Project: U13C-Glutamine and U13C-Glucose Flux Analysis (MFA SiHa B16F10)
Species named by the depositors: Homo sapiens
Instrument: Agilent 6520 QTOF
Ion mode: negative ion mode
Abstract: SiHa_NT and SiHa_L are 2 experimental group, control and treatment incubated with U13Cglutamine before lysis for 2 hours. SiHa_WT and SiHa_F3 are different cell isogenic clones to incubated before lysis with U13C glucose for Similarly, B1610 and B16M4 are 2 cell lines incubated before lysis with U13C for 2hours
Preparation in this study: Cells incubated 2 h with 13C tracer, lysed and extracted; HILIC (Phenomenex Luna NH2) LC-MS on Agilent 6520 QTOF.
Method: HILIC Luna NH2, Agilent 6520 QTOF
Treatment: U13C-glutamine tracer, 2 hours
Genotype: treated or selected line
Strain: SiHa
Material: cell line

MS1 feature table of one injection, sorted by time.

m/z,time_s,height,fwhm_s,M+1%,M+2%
250.033,829,2.1e3,29,-,-
536.103,829,2.0e3,19,38,-
102.057,829,1.8e3,22,-,-
729.130,829,1.3e3,9,-,-
233.064,830,2.3e3,8,-,-
324.108,830,2.1e3,10,-,-
291.016,830,2.1e3,13,-,-
106.071,830,1.6e3,22,-,-
409.072,830,1.3e3,29,-,-
380.036,830,1.1e3,21,-,-
385.046,830,1.1e3,13,-,-
153.068,831,1.7e3,23,-,-
558.087,831,1.3e3,11,46,-
734.143,831,1.0e3,17,-,-
170.035,832,1.8e3,30,-,-
565.112,832,1.2e3,17,-,-
211.031,832,1.2e3,16,-,-
470.027,832,1.2e3,34,-,-
157.121,832,1.0e3,6,-,-
336.899,832,1.0e3,6,-,-
273.992,833,3.1e3,18,18,-
404.053,833,2.1e3,23,-,-
172.043,833,1.4e3,24,-,-
211.028,834,1.1e3,14,-,-
836.151,835,1.8e3,14,29,-
341.994,835,1.7e3,27,-,-
858.135,837,1.3e3,17,-,-
853.118,837,9.8e2,15,62,-
663.104,838,2.5e3,24,-,-
208.065,838,1.5e3,6,-,-
831.136,838,1.4e3,14,-,-
313.990,838,1.3e3,20,-,-
277.002,838,1.1e3,18,-,-
177.036,840,1.6e3,4,-,-
319.003,840,1.6e3,20,-,-
384.977,840,1.2e3,21,-,-
379.956,840,1.2e3,17,-,-
211.076,841,1.0e3,8,-,-
325.033,841,1.0e3,6,-,-
215.035,841,9.9e2,12,-,-
684.083,843,2.2e3,22,35,-
198.964,843,1.8e3,60,-,-
706.030,843,1.5e3,16,-,-
255.037,843,1.3e3,9,-,-
243.043,844,2.8e3,17,-,-
336.903,845,1.3e3,12,-,-
405.156,846,1.7e3,24,44,-
233.924,846,1.3e3,16,-,-
331.264,846,9.9e2,12,-,-
724.077,847,1.7e3,15,-,-
289.061,847,1.6e3,22,-,-
208.070,847,1.6e3,22,-,-
325.024,847,1.2e3,4,-,-
286.909,848,1.1e3,11,-,-
158.949,849,1.0e3,14,-,-
227.202,849,1.0e3,36,-,-
334.145,849,1.0e3,29,-,-
134.974,850,2.6e3,86,-,-
255.029,851,1.4e3,8,-,-
211.080,851,1.2e3,35,-,-
249.037,851,1.1e3,23,-,-
228.933,852,3.1e3,26,-,-
216.924,852,2.0e3,8,-,-
336.903,852,1.6e3,7,-,-
334.897,852,1.0e3,27,-,-
432.262,852,1.0e3,27,-,-
433.287,853,1.0e3,36,-,-
473.284,853,9.8e2,23,-,-
173.109,854,1.4e3,16,-,-
249.041,854,1.0e3,6,-,-
294.902,855,2.5e3,35,-,-
196.995,855,1.5e3,39,-,-
441.133,855,1.2e3,24,-,-
124.965,855,1.1e3,27,-,-
177.039,856,1.9e3,37,-,-
216.922,856,1.7e3,34,-,-
193.055,856,1.4e3,92,-,-
138.943,858,2.5e3,45,-,-
405.160,858,1.9e3,34,-,-
198.911,858,1.6e3,15,-,-
204.914,858,1.2e3,31,-,-
288.910,858,1.0e3,19,-,-
176.930,859,2.3e3,48,-,-
706.004,859,1.5e3,8,-,-
416.269,859,1.4e3,52,-,-
232.065,859,1.1e3,64,-,-
98.953,860,3.0e3,43,-,-
255.025,860,1.7e3,9,-,-
473.288,860,1.2e3,83,-,-
293.890,860,1.0e3,20,-,-
254.907,861,1.6e3,42,-,-
261.128,861,1.1e3,53,-,-
277.013,861,1.0e3,26,-,-
276.939,863,9.9e2,12,-,-
247.047,865,3.1e3,71,-,-
233.048,865,2.6e3,74,-,-
285.048,865,1.8e3,33,-,-
253.022,866,2.2e3,82,-,-
157.124,866,1.1e3,51,-,-
186.972,866,1.0e3,14,-,-
158.950,866,1.0e3,17,-,-
275.106,867,1.7e3,36,-,-
195.044,867,1.1e3,4,-,-
255.021,868,1.2e3,12,-,-
254.959,871,2.5e3,13,-,-
263.007,871,1.7e3,46,-,-
361.189,871,1.1e3,16,-,-
249.039,872,1.2e3,13,-,-
291.098,872,1.2e3,12,-,-
441.132,872,1.1e3,33,-,-
449.288,872,1.0e3,20,-,-
258.921,873,2.1e3,48,-,-
249.035,873,1.3e3,16,-,-
475.302,873,1.1e3,40,-,-
174.060,874,1.8e3,59,-,-
173.108,874,1.2e3,6,-,-
274.054,875,1.3e3,22,-,-
291.105,875,1.0e3,9,-,-
218.912,876,1.6e3,22,-,-
236.922,876,1.4e3,24,-,-
198.960,876,1.0e3,17,-,-
274.904,877,2.0e3,20,-,-
195.041,877,1.2e3,12,-,-
288.921,878,2.1e3,10,-,-
328.165,878,1.1e3,18,-,-
210.927,878,9.8e2,24,-,-
399.987,879,1.5e3,29,-,-
461.286,879,9.8e2,20,-,-
256.899,880,2.9e3,26,-,-
169.046,880,2.4e3,18,-,-
152.013,880,2.0e3,27,-,-
196.929,880,2.0e3,30,-,-
289.063,880,1.4e3,12,-,-
357.024,880,1.4e3,10,-,-
322.015,880,1.3e3,26,-,-
449.108,880,1.2e3,16,29,-
118.954,881,1.5e3,26,-,-
345.090,881,1.2e3,39,-,-
379.996,881,1.1e3,16,-,-
583.053,881,1.1e3,19,-,-
548.198,881,1.0e3,16,-,-
358.110,882,2.6e3,11,-,-
178.976,882,1.5e3,31,-,-
433.291,882,1.2e3,11,-,-
200.901,882,1.1e3,19,-,-
390.135,882,1.1e3,23,-,-
420.014,882,1.0e3,16,-,-
123.994,883,2.5e3,23,-,-
358.113,883,2.2e3,26,-,-
278.938,883,1.5e3,18,-,-
561.072,884,2.4e3,17,38,-
280.040,884,2.3e3,14,-,-
248.975,884,2.3e3,10,-,-
283.267,884,1.2e3,10,-,-
415.990,884,1.0e3,22,-,-
644.178,885,2.3e3,16,-,-
177.034,885,1.6e3,11,-,-
306.061,885,1.5e3,8,-,-
358.017,885,1.4e3,21,-,-
297.106,885,1.4e3,20,-,-
291.099,885,1.1e3,11,-,-
211.075,885,1.1e3,13,-,-
195.046,886,1.7e3,21,-,-
348.890,886,1.5e3,26,-,-
443.118,886,1.1e3,11,-,-
276.119,889,1.0e3,9,-,-
218.914,891,1.1e3,15,-,-
285.049,892,1.5e3,41,-,-
289.066,892,1.3e3,10,-,-
186.974,892,1.3e3,41,-,-
272.878,892,1.0e3,19,-,-
274.058,893,1.1e3,23,-,-
208.933,894,2.2e3,11,-,-
325.026,894,1.7e3,48,-,-
195.043,896,1.7e3,18,-,-
294.895,896,1.3e3,10,-,-
198.959,897,1.1e3,8,-,-
256.903,898,1.5e3,13,-,-
177.037,898,1.4e3,9,-,-
285.097,899,1.9e3,33,-,-
289.115,900,1.3e3,18,-,-
216.920,901,1.3e3,20,-,-
186.976,901,1.1e3,17,-,-
157.124,901,1.0e3,20,-,-
294.892,902,2.1e3,24,-,-
325.023,902,2.0e3,19,34,50
174.059,903,2.1e3,14,-,-
287.911,903,1.0e3,12,-,-
122.977,904,2.6e3,7,-,-
304.063,904,1.1e3,21,-,-
271.100,905,1.7e3,32,-,-
447.274,905,1.7e3,54,-,-
254.960,906,2.0e3,53,-,-
196.993,906,1.6e3,44,-,-
274.891,906,1.4e3,10,-,-
196.921,906,1.0e3,10,-,-
188.943,907,2.0e3,12,-,-
448.267,907,1.1e3,29,-,-
247.048,908,2.3e3,12,-,-
433.292,908,1.6e3,26,-,-
